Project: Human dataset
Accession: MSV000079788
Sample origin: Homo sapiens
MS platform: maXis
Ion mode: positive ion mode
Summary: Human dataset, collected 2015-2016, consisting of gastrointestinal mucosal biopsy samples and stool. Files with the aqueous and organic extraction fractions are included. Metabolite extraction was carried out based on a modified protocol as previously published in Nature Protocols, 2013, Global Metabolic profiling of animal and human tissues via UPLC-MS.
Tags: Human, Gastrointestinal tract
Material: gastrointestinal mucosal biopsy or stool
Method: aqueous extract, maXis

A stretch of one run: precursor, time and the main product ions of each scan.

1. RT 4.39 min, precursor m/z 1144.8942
* 1144.8906 347
* 991.8326 230
* 685.3000 352
* 637.3508 256
* 636.8380 281
* 636.3363 368
* 460.2057 258
* 459.2090 1000
* 453.1954 466
* 443.1709 225
* 441.1953 334
* 431.2205 267
* 355.1587 283
* 330.1652 575
* 314.1338 229
* 228.1030 254
* 227.1008 869
* 218.1474 274
* 217.0811 717
* 204.0841 501
* 189.0897 425
* 155.0836 247

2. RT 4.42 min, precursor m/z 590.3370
* 528.3521 283
* 441.1960 514
* 382.2443 229
* 344.1436 234
* 325.2209 248
* 283.1754 288
* 226.1534 345
* 214.0903 321
* 213.0854 1000
* 201.1225 945
* 191.0825 241
* 185.0933 509
* 173.1299 259
* 169.0951 341
* 155.0805 267
* 147.1096 271
* 143.0813 400
* 133.0293 231
* 130.0864 286
* 129.1022 698
* 110.0710 334
* 104.0508 343

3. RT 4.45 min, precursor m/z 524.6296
* 384.2244 235
* 339.1603 229
* 270.1440 428
* 261.1549 431
* 258.1405 221
* 255.1412 280
* 253.1614 211
* 233.1639 505
* 231.1158 251
* 226.1554 324
* 217.1377 306
* 215.1010 245
* 213.0852 209
* 189.0827 209
* 175.1181 231
* 159.1143 684
* 132.0808 229
* 131.0786 356
* 129.1010 772
* 120.0801 1000
* 110.0702 749
* 103.0521 282

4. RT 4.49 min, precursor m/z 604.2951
* 397.2202 652
* 380.1674 435
* 284.1382 634
* 249.1346 378
* 213.0881 368
* 201.1219 532
* 185.0945 391
* 183.1182 398
* 179.0922 366
* 173.1262 709
* 167.0862 413
* 159.0888 532
* 156.0776 1000
* 155.0797 475
* 147.1111 400
* 141.0668 684
* 131.0814 445
* 129.1012 883
* 120.0795 649
* 113.0703 440
* 110.0723 704
* 102.0572 363

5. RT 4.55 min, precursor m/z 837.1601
* 627.2703 78
* 605.2780 134
* 380.1650 92
* 344.1546 351
* 327.1287 86
* 324.1188 101
* 284.1251 175
* 256.1394 108
* 217.1010 83
* 216.0972 1000
* 213.0860 277
* 209.0919 79
* 199.0704 177
* 188.1017 76
* 185.0927 74
* 183.1488 132
* 181.0598 148
* 178.0981 160
* 156.0771 437
* 110.0710 169
* 105.0652 192
* 101.0723 143

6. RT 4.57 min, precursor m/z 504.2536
* 497.2319 215
* 486.2668 586
* 397.2216 181
* 385.2157 281
* 380.1631 243
* 365.1890 194
* 293.1371 194
* 284.1395 395
* 272.1695 190
* 272.1346 531
* 256.1437 184
* 255.1080 360
* 243.1321 221
* 240.0932 307
* 227.1144 467
* 213.0854 274
* 159.0918 375
* 156.0764 695
* 130.0635 227
* 129.0621 281
* 120.0820 181
* 110.0712 1000

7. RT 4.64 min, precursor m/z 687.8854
* 602.0128 379
* 540.0010 498
* 477.9891 263
* 439.1726 237
* 329.1463 250
* 312.0499 241
* 266.1167 250
* 260.1922 315
* 243.1406 261
* 213.0861 348
* 212.1008 257
* 201.1235 355
* 199.1053 415
* 187.0966 266
* 186.1302 261
* 185.0912 371
* 183.1126 259
* 178.0970 250
* 173.0890 333
* 159.0925 281
* 155.0793 507
* 129.1024 1000

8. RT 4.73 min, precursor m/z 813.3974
* 716.3098 111
* 606.2823 121
* 605.2748 258
* 548.2548 162
* 451.2018 117
* 344.1562 385
* 327.1271 185
* 324.1196 111
* 318.1649 172
* 284.1306 307
* 256.1427 229
* 240.0969 118
* 233.1223 158
* 217.0991 117
* 216.0968 1000
* 213.0869 298
* 188.1013 113
* 181.0594 179
* 156.0763 343
* 110.0705 142
* 105.0655 124
* 101.0712 204

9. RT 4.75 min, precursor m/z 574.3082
* 546.7874 245
* 440.2335 218
* 437.2447 268
* 332.1266 218
* 312.1523 218
* 303.1801 225
* 276.1278 255
* 244.1108 220
* 243.1191 239
* 237.1383 295
* 235.1189 245
* 199.0702 273
* 186.1270 241
* 183.1180 229
* 160.0902 243
* 159.0899 839
* 158.0918 236
* 136.0752 345
* 132.0768 377
* 129.1027 1000
* 120.0823 584
* 110.0715 541

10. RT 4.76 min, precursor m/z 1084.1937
* 1084.1946 385
* 969.8105 82
* 693.8342 165
* 627.2723 158
* 606.2815 83
* 605.2805 82
* 548.2567 149
* 345.1601 171
* 344.1548 748
* 327.1285 192
* 293.1363 74
* 284.1284 94
* 257.1247 109
* 233.1238 120
* 217.1004 106
* 216.0972 1000
* 199.0715 154
* 188.1031 79
* 181.0600 130
* 156.0760 155
* 105.0666 170
* 101.0702 205

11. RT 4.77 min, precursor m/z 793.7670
* 711.9172 317
* 707.3729 492
* 706.8755 339
* 411.2584 350
* 310.2113 962
* 280.1623 308
* 276.1557 319
* 257.1221 472
* 243.1337 530
* 213.1602 288
* 213.0847 315
* 212.1017 563
* 211.1433 971
* 211.1192 435
* 201.1213 463
* 185.0891 550
* 183.1489 1000
* 159.0893 494
* 156.0769 614
* 146.0904 448
* 129.1038 384
* 129.0668 446

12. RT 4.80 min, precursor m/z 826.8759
* 606.2867 322
* 605.2711 535
* 450.2036 315
* 358.1613 304
* 344.1535 470
* 284.1339 553
* 275.1256 497
* 256.1464 367
* 240.0961 315
* 233.1255 311
* 226.1151 356
* 217.0998 405
* 216.0967 1000
* 213.0864 329
* 211.1471 360
* 181.0577 313
* 156.0771 474
* 155.0788 333
* 130.0539 474
* 129.1011 354
* 120.0824 376
* 110.0700 333

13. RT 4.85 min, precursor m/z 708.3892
* 602.0250 310
* 540.2790 333
* 509.2658 319
* 498.2542 379
* 456.2411 316
* 314.1405 302
* 288.1495 360
* 287.1354 305
* 261.1602 792
* 233.1652 1000
* 227.1002 510
* 219.1442 471
* 201.1206 313
* 197.1280 368
* 185.0908 313
* 159.1113 324
* 159.0902 346
* 136.0758 435
* 129.1013 823
* 120.0815 643
* 115.0854 307
* 110.0720 510

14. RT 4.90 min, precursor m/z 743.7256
* 660.3440 407
* 659.3447 1000
* 602.3254 280
* 416.2573 316
* 412.2119 376
* 341.1782 338
* 331.1585 285
* 272.1714 249
* 258.1447 365
* 254.1477 266
* 242.1124 237
* 229.1177 313
* 213.0856 289
* 201.1201 326
* 200.1374 249
* 199.1095 285
* 187.1042 341
* 186.1225 304
* 183.1127 286
* 159.0793 758
* 131.0813 406
* 129.1012 378

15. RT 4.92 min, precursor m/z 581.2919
* 397.2226 226
* 380.1693 198
* 284.1358 576
* 275.1215 282
* 272.1713 330
* 266.1164 241
* 256.1445 373
* 243.1318 1000
* 228.1319 249
* 225.0972 208
* 215.1387 614
* 211.1437 236
* 159.0908 437
* 156.0748 697
* 155.1159 225
* 141.0996 189
* 129.1017 218
* 129.0632 211
* 125.0704 199
* 120.0792 270
* 110.0715 507
* 101.0704 203

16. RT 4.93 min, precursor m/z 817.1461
* 748.3306 240
* 605.2776 367
* 548.2574 277
* 365.6651 197
* 344.1535 554
* 293.1371 173
* 284.1308 371
* 275.1246 302
* 256.1421 334
* 240.1002 298
* 233.1227 258
* 225.0952 170
* 216.0974 1000
* 213.0857 624
* 199.0711 178
* 159.0917 205
* 156.0771 549
* 130.0654 287
* 129.1005 168
* 110.0698 160
* 105.0674 255
* 101.0722 155

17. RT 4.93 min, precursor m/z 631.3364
* 530.2786 203
* 451.2650 293
* 352.1961 198
* 350.2149 432
* 290.1636 192
* 251.1513 204
* 237.1338 1000
* 229.1181 380
* 224.1557 252
* 220.1064 207
* 214.1164 206
* 201.1196 261
* 186.1230 258
* 183.1138 208
* 166.0628 241
* 160.0935 207
* 159.0915 584
* 132.0792 407
* 129.1023 528
* 120.0807 282
* 118.0883 196
* 110.0703 219

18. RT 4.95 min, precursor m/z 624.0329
* 624.0321 21
* 622.0290 1000
* 558.0138 38
* 541.0069 12
* 540.0045 132
* 477.9887 42
* 475.9918 31
* 455.9866 24
* 415.9698 21
* 413.9761 17
* 393.9691 32
* 351.9583 12
* 331.9532 14
* 289.9434 10

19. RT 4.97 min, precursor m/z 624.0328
* 624.0322 24
* 622.0287 1000
* 558.0150 49
* 541.0059 15
* 540.0049 118
* 477.9878 53
* 475.9916 28
* 455.9851 26
* 415.9705 17
* 413.9746 20
* 393.9696 37
* 351.9592 11
* 331.9535 21
* 289.9426 11
* 269.9358 11

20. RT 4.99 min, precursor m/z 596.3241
* 503.3158 147
* 472.2636 101
* 404.2473 123
* 386.2325 112
* 369.1648 109
* 300.1517 260
* 276.1530 117
* 242.1506 103
* 229.1161 130
* 216.1000 100
* 203.1296 102
* 201.1221 1000
* 187.0731 139
* 185.0914 422
* 173.1281 139
* 167.0811 99
* 159.0891 120
* 157.0966 174
* 156.1037 106
* 129.1022 346
* 120.0826 121
* 110.0679 131

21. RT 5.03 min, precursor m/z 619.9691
* 558.0150 348
* 541.0051 85
* 540.0048 1000
* 477.9881 413
* 475.9907 267
* 457.9815 64
* 455.9860 240
* 415.9713 153
* 413.9750 173
* 393.9689 363
* 351.9590 110
* 333.9480 60
* 331.9522 165
* 289.9422 95
* 284.1379 61
* 269.9370 87
* 256.1430 73
* 229.1170 78
* 201.1221 305
* 156.0760 73
* 125.9914 55
* 110.0709 53

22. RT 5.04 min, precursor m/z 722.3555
* 345.1457 130
* 344.1517 134
* 327.1316 246
* 313.1923 175
* 303.1513 305
* 302.1493 1000
* 280.1623 143
* 270.1096 140
* 216.0986 535
* 213.0853 245
* 205.0945 155
* 201.1240 236
* 199.1066 140
* 195.1141 141
* 188.0675 189
* 185.0917 246
* 183.1467 218
* 183.1098 171
* 181.0585 137
* 173.1272 208
* 129.1020 413
* 105.0664 170

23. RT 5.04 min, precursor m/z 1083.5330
* 1083.5383 114
* 966.4646 101
* 932.9728 106
* 912.4934 96
* 875.8989 84
* 686.3668 100
* 627.2733 90
* 593.2450 86
* 416.2344 106
* 415.2291 101
* 344.1578 109
* 316.1670 138
* 304.1483 84
* 303.1520 299
* 302.1870 121
* 302.1492 1000
* 284.1174 96
* 216.0987 185
* 197.1305 82
* 136.0774 100
* 120.0838 103
* 101.0688 138

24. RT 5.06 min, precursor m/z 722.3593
* 540.2416 434
* 367.1521 349
* 357.2125 357
* 341.1436 373
* 302.1503 1000
* 288.1368 384
* 284.1202 444
* 272.1763 611
* 262.1180 468
* 252.1073 331
* 245.1298 426
* 221.1011 339
* 216.0950 775
* 207.1120 397
* 205.0974 333
* 188.0705 415
* 187.1065 415
* 159.0913 423
* 136.0754 707
* 130.0631 580
* 129.1019 886
* 120.0803 669

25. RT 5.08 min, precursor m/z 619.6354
* 558.0161 276
* 541.0058 87
* 540.0046 704
* 477.9892 308
* 475.9937 189
* 455.9853 228
* 415.9703 119
* 413.9753 121
* 393.9689 181
* 358.1586 148
* 331.9532 108
* 284.1389 214
* 275.1247 99
* 256.1432 216
* 229.1174 317
* 215.1374 113
* 202.1250 88
* 201.1233 1000
* 159.0909 154
* 156.0766 202
* 125.0703 91
* 110.0713 151

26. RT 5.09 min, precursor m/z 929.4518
* 929.4477 135
* 695.3314 104
* 694.8306 184
* 694.3300 277
* 693.8281 364
* 641.2830 88
* 606.2805 136
* 605.2728 172
* 568.2984 121
* 472.2420 95
* 471.2437 130
* 422.6928 102
* 397.2228 222
* 367.2054 90
* 359.1624 168
* 358.1591 1000
* 284.1364 171
* 256.1422 135
* 229.1166 612
* 201.1216 404
* 159.0904 110
* 156.0770 152

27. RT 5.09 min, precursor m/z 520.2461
* 497.2117 98
* 382.1533 95
* 364.1744 222
* 285.1346 124
* 268.1110 91
* 263.0981 120
* 257.1410 147
* 247.1267 100
* 238.1271 224
* 237.1231 1000
* 235.1180 667
* 207.1241 99
* 193.0943 102
* 192.1007 175
* 174.0910 89
* 166.0609 88
* 147.0997 99
* 138.0679 110
* 136.0758 676
* 135.0672 95
* 120.0801 223
* 110.0708 335

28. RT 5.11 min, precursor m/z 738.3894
* 451.2654 294
* 350.2191 413
* 283.1720 307
* 268.1648 313
* 244.0922 430
* 237.1356 585
* 227.1017 292
* 226.1543 355
* 214.1175 390
* 209.1397 288
* 203.1401 701
* 201.0868 480
* 200.1376 288
* 185.0895 282
* 183.1450 292
* 166.0607 428
* 159.0913 540
* 136.0756 629
* 132.1019 524
* 129.1015 1000
* 110.0708 365
* 102.0555 280

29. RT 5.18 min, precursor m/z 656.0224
* 624.3892 469
* 603.2937 277
* 595.8464 279
* 457.2332 284
* 337.1914 289
* 300.1583 306
* 288.2096 274
* 287.1357 346
* 286.1367 274
* 212.1040 862
* 205.1021 291
* 203.0748 277
* 201.1226 484
* 195.1474 331
* 187.1027 397
* 185.1290 299
* 175.1160 346
* 157.1295 390
* 143.1173 519
* 129.0999 1000
* 125.0705 304
* 110.0729 766

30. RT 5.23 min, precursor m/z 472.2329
* 462.2264 127
* 381.1621 161
* 353.1649 155
* 330.1787 276
* 300.1523 160
* 295.1362 164
* 282.1431 172
* 279.1115 260
* 261.1552 209
* 252.1189 340
* 251.1213 1000
* 233.1621 288
* 232.1148 130
* 221.1099 208
* 207.1079 212
* 206.0975 383
* 181.1010 195
* 147.0780 152
* 130.0685 177
* 124.0833 133
* 120.0798 678
* 104.0514 406

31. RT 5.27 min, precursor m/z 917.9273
* 618.8345 108
* 612.3199 139
* 329.1918 131
* 325.1973 145
* 297.2002 149
* 245.1388 264
* 233.1383 220
* 230.1211 176
* 227.1093 177
* 226.1248 180
* 223.1145 111
* 217.1431 1000
* 215.1451 193
* 212.1086 245
* 200.1443 107
* 172.1200 421
* 169.1383 121
* 169.1038 106
* 166.0901 105
* 141.1063 115
* 136.0802 536
* 129.1059 626

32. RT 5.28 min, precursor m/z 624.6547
* 623.0507 165
* 622.0488 1000
* 558.0323 45
* 541.0247 19
* 540.0227 119
* 479.0047 11
* 478.0034 53
* 476.0059 25
* 456.0002 28
* 415.9831 22
* 413.9891 20
* 393.9827 27
* 351.9693 11
* 331.9632 18
* 289.9510 13
* 201.1284 14

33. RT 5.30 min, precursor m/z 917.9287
* 618.8436 84
* 618.3376 109
* 325.1964 116
* 324.1666 84
* 297.2033 128
* 270.1550 86
* 245.1402 187
* 230.1208 113
* 227.1111 126
* 226.1261 124
* 223.1156 77
* 218.1472 111
* 217.1444 1000
* 215.1468 80
* 212.1105 171
* 172.1213 322
* 169.1016 140
* 166.0922 141
* 155.0869 85
* 136.0810 246
* 129.1070 599
* 120.0852 99

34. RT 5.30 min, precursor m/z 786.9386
* 325.1973 144
* 297.2018 134
* 270.1539 146
* 245.1401 158
* 244.1378 175
* 230.1217 213
* 227.1107 175
* 226.1271 172
* 223.1153 168
* 217.1439 1000
* 215.1453 209
* 212.1099 246
* 197.1353 135
* 193.1043 157
* 187.1497 149
* 183.1194 159
* 172.1200 499
* 166.0915 348
* 155.0875 176
* 136.0804 615
* 129.1071 744
* 120.0848 325

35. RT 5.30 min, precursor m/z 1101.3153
* 740.4210 71
* 612.3208 100
* 343.2076 94
* 329.1957 83
* 325.1972 141
* 297.2028 106
* 270.1543 84
* 245.1415 287
* 233.1413 100
* 227.1096 81
* 226.1240 117
* 223.1144 76
* 218.1474 90
* 217.1442 1000
* 212.1096 121
* 183.1576 83
* 172.1207 224
* 166.0932 86
* 136.0796 92
* 129.1069 327
* 120.0850 83
* 101.0745 69

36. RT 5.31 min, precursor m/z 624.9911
* 623.0544 292
* 622.0522 1000
* 559.0357 11
* 558.0347 49
* 541.0283 34
* 540.0244 148
* 479.0094 13
* 478.0067 52
* 476.0105 36
* 456.0018 26
* 415.9870 20
* 413.9921 21
* 393.9847 32
* 351.9725 20
* 331.9656 25

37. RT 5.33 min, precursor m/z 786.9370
* 468.2589 133
* 297.2010 221
* 245.1395 162
* 244.1361 135
* 230.1198 183
* 227.1097 257
* 226.1256 215
* 223.1145 185
* 217.1429 921
* 215.1467 191
* 212.1100 264
* 201.1276 143
* 200.1462 234
* 199.1127 132
* 172.1193 481
* 169.1007 172
* 166.0921 237
* 155.0868 195
* 136.0796 793
* 129.1064 1000
* 120.0848 284
* 101.0747 160

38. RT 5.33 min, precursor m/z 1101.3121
* 674.8774 92
* 412.2343 131
* 329.1917 115
* 325.1976 105
* 324.1636 142
* 246.1407 85
* 245.1393 147
* 228.1417 85
* 227.1124 120
* 223.1138 77
* 218.1433 92
* 217.1431 1000
* 216.1055 82
* 212.1087 196
* 172.1202 200
* 166.0918 118
* 159.0817 115
* 143.1221 105
* 136.0798 136
* 129.1064 288
* 120.0852 109
* 104.0544 89

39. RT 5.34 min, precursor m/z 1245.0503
* 977.1964 289
* 933.4552 184
* 608.3961 247
* 485.2585 208
* 481.1400 190
* 480.2949 475
* 458.2019 397
* 352.1983 178
* 329.1566 606
* 258.1169 322
* 257.2067 229
* 240.1052 741
* 226.1233 202
* 217.1407 258
* 204.0955 186
* 200.1445 178
* 186.1311 245
* 130.1106 265
* 129.1059 1000
* 120.0846 241
* 110.0741 222
* 101.0739 205

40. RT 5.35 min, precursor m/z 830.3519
* 480.2870 88
* 358.1578 120
* 329.1506 82
* 258.1131 132
* 257.1986 92
* 240.1380 136
* 240.0994 241
* 233.1672 118
* 231.1130 79
* 216.0986 71
* 201.1260 107
* 201.0898 75
* 186.1260 107
* 173.1302 82
* 159.0934 255
* 155.0843 89
* 136.0778 139
* 130.1068 83
* 129.1044 1000
* 120.0824 486
* 110.0725 116
* 102.0562 102

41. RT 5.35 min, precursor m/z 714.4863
* 373.1905 145
* 358.1598 86
* 300.1228 115
* 260.1094 309
* 240.1379 116
* 240.1008 116
* 233.1683 86
* 215.1420 110
* 214.1572 96
* 201.1259 148
* 200.1399 123
* 187.1463 226
* 186.1262 114
* 159.0930 120
* 149.0766 94
* 136.0779 254
* 130.0531 84
* 129.1040 1000
* 120.0821 426
* 110.0732 183
* 104.0541 120
* 102.0565 131

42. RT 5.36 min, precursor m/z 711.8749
* 358.1566 144
* 300.1221 154
* 260.1085 271
* 244.0959 114
* 240.1383 169
* 240.0999 97
* 233.1688 86
* 215.1415 137
* 209.0958 90
* 201.1268 107
* 187.1462 125
* 186.1265 123
* 159.0941 203
* 155.1201 88
* 155.0832 95
* 136.0780 271
* 129.1041 1000
* 120.0830 422
* 110.0732 160
* 104.0540 148
* 102.0562 152
* 101.0725 89

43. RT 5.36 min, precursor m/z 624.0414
* 624.0424 24
* 622.0396 1000
* 558.0236 37
* 541.0153 16
* 540.0134 128
* 477.9959 43
* 476.0004 29
* 455.9939 29
* 415.9774 17
* 413.9823 20
* 393.9759 27
* 351.9666 15
* 331.9583 15

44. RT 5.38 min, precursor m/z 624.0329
* 624.0330 25
* 622.0300 1000
* 558.0149 45
* 541.0084 18
* 540.0059 127
* 477.9892 48
* 475.9933 30
* 457.9794 12
* 455.9873 27
* 415.9714 20
* 413.9756 20
* 393.9690 43
* 351.9582 12
* 331.9537 13
* 289.9432 12

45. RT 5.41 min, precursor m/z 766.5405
* 358.1501 304
* 329.1445 160
* 261.1556 127
* 251.1451 137
* 240.1320 146
* 240.0968 272
* 231.0945 143
* 226.1179 176
* 201.1220 141
* 185.1276 170
* 167.0852 133
* 166.0859 244
* 159.0909 276
* 155.0802 169
* 145.0958 127
* 136.0746 530
* 129.1016 1000
* 120.0801 827
* 112.0363 146
* 110.0716 188
* 104.0521 152
* 102.0566 138

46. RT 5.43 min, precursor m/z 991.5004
* 828.4645 165
* 715.3777 194
* 692.3786 198
* 691.8781 234
* 691.3773 310
* 594.3165 294
* 593.8178 670
* 593.3188 1000
* 584.8104 156
* 513.3009 198
* 414.2368 242
* 358.1689 357
* 340.1622 164
* 234.1236 251
* 228.1348 234
* 201.1223 350
* 187.1069 182
* 173.1285 534
* 171.1120 214
* 143.1168 453
* 129.1015 905
* 110.0713 468

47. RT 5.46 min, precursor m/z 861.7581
* 861.7599 1000
* 786.3864 191
* 447.2579 207
* 446.2560 785
* 436.2273 447
* 408.2318 294
* 366.1934 245
* 365.1898 613
* 349.2040 195
* 337.1954 538
* 266.1225 210
* 248.1582 558
* 238.1234 242
* 230.1490 180
* 209.1011 346
* 171.1125 259
* 166.0864 215
* 147.1109 399
* 136.0743 594
* 129.1012 512
* 120.0807 602
* 110.0712 867

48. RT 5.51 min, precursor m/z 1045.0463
* 1043.5275 185
* 999.5485 316
* 828.4615 317
* 827.9537 257
* 736.3497 196
* 735.3433 285
* 434.1997 376
* 416.1938 242
* 406.2054 220
* 332.1608 172
* 302.1508 175
* 272.1683 238
* 258.1077 184
* 226.1528 172
* 221.1302 237
* 215.1437 250
* 201.1229 175
* 172.1063 230
* 169.1305 199
* 136.0753 1000
* 132.0781 238
* 129.0997 288

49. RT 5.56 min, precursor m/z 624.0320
* 624.0330 21
* 622.0287 1000
* 558.0132 46
* 541.0067 15
* 540.0049 125
* 477.9879 59
* 475.9912 33
* 457.9810 10
* 455.9857 27
* 415.9712 22
* 413.9751 18
* 393.9686 30
* 351.9592 15
* 331.9537 21
* 289.9417 12

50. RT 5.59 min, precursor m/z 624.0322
* 624.0334 25
* 622.0286 1000
* 558.0149 43
* 541.0063 21
* 540.0044 149
* 477.9880 56
* 475.9923 31
* 455.9853 28
* 415.9715 18
* 413.9763 22
* 395.9653 11
* 393.9699 35
* 351.9605 16
* 331.9526 19
* 289.9420 12
* 269.9364 13

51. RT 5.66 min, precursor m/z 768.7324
* 641.2563 219
* 427.1730 212
* 357.1895 224
* 341.1817 210
* 274.1300 212
* 271.1104 224
* 243.1451 212
* 238.1221 212
* 237.1358 217
* 235.1042 226
* 230.1234 255
* 200.1372 221
* 185.0941 224
* 173.1246 226
* 155.0812 230
* 141.1017 226
* 137.0787 212
* 136.0741 323
* 129.1020 1000
* 120.0801 546
* 110.0699 255
* 102.0536 262

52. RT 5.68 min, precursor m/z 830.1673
* 659.3979 245
* 571.2659 227
* 474.7829 227
* 307.3730 234
* 261.0954 282
* 258.1112 247
* 242.1145 227
* 231.1181 245
* 226.1506 373
* 213.0885 231
* 201.1222 327
* 199.1411 258
* 183.1477 236
* 173.0901 249
* 171.1496 378
* 169.1405 277
* 155.0806 242
* 136.0733 240
* 129.1013 1000
* 129.0637 273
* 120.0821 260
* 110.0706 288

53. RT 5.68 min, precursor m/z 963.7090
* 581.2975 201
* 549.2938 199
* 412.1511 204
* 396.2154 385
* 391.1894 244
* 342.1540 212
* 281.1149 234
* 247.0732 214
* 244.1089 263
* 235.1147 201
* 226.1165 246
* 213.0834 253
* 187.0746 225
* 175.0586 199
* 172.1120 225
* 166.0882 193
* 159.0908 1000
* 136.0733 221
* 132.0788 195
* 129.0994 343
* 119.0493 195
* 104.0526 197

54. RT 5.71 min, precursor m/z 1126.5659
* 1103.0851 175
* 847.3724 163
* 797.3708 159
* 748.3069 231
* 688.5577 157
* 640.6674 159
* 610.3098 153
* 568.2639 185
* 455.3185 195
* 343.2414 355
* 342.2403 1000
* 245.1815 195
* 231.1467 161
* 211.1426 400
* 202.1341 193
* 201.0823 215
* 186.0713 197
* 183.1469 325
* 141.0635 157
* 136.0777 159
* 129.1008 195
* 120.0791 193

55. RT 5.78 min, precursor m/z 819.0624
* 622.2858 105
* 465.2334 116
* 436.2269 182
* 408.2361 135
* 365.1905 236
* 337.1968 171
* 337.1608 103
* 320.1709 123
* 318.1642 1000
* 300.1546 145
* 282.1461 97
* 231.0973 211
* 221.1106 205
* 213.0867 133
* 209.1016 163
* 200.1066 98
* 199.1069 371
* 183.1134 96
* 171.1107 357
* 129.1021 166
* 120.0798 256
* 110.0721 375

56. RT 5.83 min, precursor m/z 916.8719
* 441.1666 278
* 272.1764 392
* 263.1020 296
* 247.0739 465
* 245.1331 306
* 244.1083 290
* 235.1085 322
* 226.1167 300
* 217.1377 902
* 209.1058 290
* 175.0891 284
* 173.1285 312
* 172.1138 300
* 165.1011 409
* 159.0899 900
* 155.0806 332
* 147.0766 322
* 136.0757 469
* 129.1024 562
* 120.0803 1000
* 110.0697 280
* 101.0727 318

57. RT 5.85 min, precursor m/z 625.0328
* 623.0302 340
* 622.0282 1000
* 559.0212 11
* 558.0147 49
* 541.0068 37
* 540.0040 125
* 478.9869 13
* 477.9882 49
* 476.9953 12
* 475.9916 38
* 455.9864 32
* 415.9724 27
* 413.9761 21
* 393.9691 41
* 351.9582 19
* 333.9470 12
* 331.9524 18
* 290.9279 11
* 289.9408 15
* 269.9356 12
* 247.9308 12
* 125.9904 12

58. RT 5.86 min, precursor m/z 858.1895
* 596.3604 169
* 552.2595 175
* 447.0892 195
* 381.2747 178
* 367.1557 169
* 284.1195 227
* 270.1074 182
* 227.1028 371
* 226.1507 207
* 217.1326 193
* 213.1594 643
* 213.0933 299
* 197.1295 195
* 187.1423 453
* 185.1617 209
* 166.0871 195
* 136.0745 445
* 129.1012 1000
* 126.0527 180
* 120.0845 244
* 116.0708 182
* 102.0579 166

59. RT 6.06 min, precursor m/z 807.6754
* 786.3643 243
* 613.2551 224
* 532.9830 233
* 478.1978 251
* 429.2117 219
* 364.1363 211
* 308.2047 287
* 267.1041 206
* 226.1604 265
* 226.1190 233
* 214.0906 219
* 201.1156 258
* 197.1231 216
* 189.0876 241
* 183.0735 229
* 173.1283 231
* 159.0887 324
* 147.0742 224
* 129.1010 1000
* 121.0853 278
* 120.0798 572
* 110.0708 285

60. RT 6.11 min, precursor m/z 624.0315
* 624.0328 18
* 622.0291 1000
* 558.0157 37
* 541.0070 20
* 540.0048 107
* 477.9878 52
* 475.9924 30
* 455.9865 24
* 415.9708 20
* 413.9758 18
* 393.9690 33
* 351.9584 12
* 331.9526 18
* 289.9425 10
